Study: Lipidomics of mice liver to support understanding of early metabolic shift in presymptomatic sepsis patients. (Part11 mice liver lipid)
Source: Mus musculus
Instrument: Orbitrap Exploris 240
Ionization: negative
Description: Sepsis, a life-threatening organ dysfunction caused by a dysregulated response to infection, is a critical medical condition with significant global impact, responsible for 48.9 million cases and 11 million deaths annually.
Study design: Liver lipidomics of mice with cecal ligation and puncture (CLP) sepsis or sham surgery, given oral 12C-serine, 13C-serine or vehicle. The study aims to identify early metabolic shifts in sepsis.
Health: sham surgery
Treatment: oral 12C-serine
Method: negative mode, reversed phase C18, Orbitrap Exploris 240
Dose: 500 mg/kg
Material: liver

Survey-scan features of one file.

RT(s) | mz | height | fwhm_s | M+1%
818 | 907.226 | 4.5e5 | 5 | 60
818 | 941.204 | 4.5e5 | 5 | 80
818 | 944.203 | 4.4e5 | 3 | 58
818 | 860.638 | 4.2e5 | 7 | 63
818 | 821.631 | 3.9e5 | 3 | -
818 | 595.121 | 3.3e5 | 3 | -
818 | 1253.146 | 2.8e5 | 3 | -
818 | 1023.215 | 2.2e5 | 3 | -
818 | 823.630 | 1.7e5 | 3 | -
818 | 1098.596 | 1.4e5 | 3 | -
818 | 1165.578 | 1.3e5 | 2 | -
819 | 1151.188 | 6.5e5 | 9 | 99
819 | 1097.202 | 4.0e5 | 7 | 110
819 | 1234.198 | 2.5e5 | 4 | -
819 | 970.223 | 1.8e5 | 3 | -
819 | 1010.131 | 1.5e5 | 7 | -
819 | 1183.198 | 1.3e5 | 4 | -
819 | 461.116 | 1.0e5 | 3 | -
820 | 729.473 | 1.7e5 | 3 | -
820 | 657.512 | 1.4e5 | 3 | -
820 | 1103.185 | 1.1e5 | 3 | -
820 | 1161.228 | 5.8e5 | 5 | 76
820 | 1159.238 | 3.9e5 | 3 | 109
820 | 1227.225 | 2.2e5 | 4 | 107
821 | 493.242 | 4.1e5 | 16 | 31
821 | 1293.159 | 1.3e5 | 5 | 43
821 | 1240.172 | 9.3e4 | 3 | -
822 | 299.002 | 3.4e5 | 16 | -
822 | 607.328 | 2.5e5 | 15 | -
822 | 780.591 | 1.1e5 | 5 | 61
822 | 219.845 | 9.6e4 | 14 | -
822 | 207.976 | 9.3e4 | 14 | -
822 | 683.528 | 5.0e5 | 4 | 44
822 | 1277.101 | 4.5e5 | 6 | 119
822 | 256.955 | 3.7e5 | 16 | -
822 | 491.359 | 3.3e5 | 48 | -
822 | 755.489 | 2.9e5 | 4 | 47
822 | 346.018 | 1.8e5 | 16 | -
822 | 751.515 | 1.6e5 | 3 | -
822 | 682.532 | 1.5e5 | 4 | -
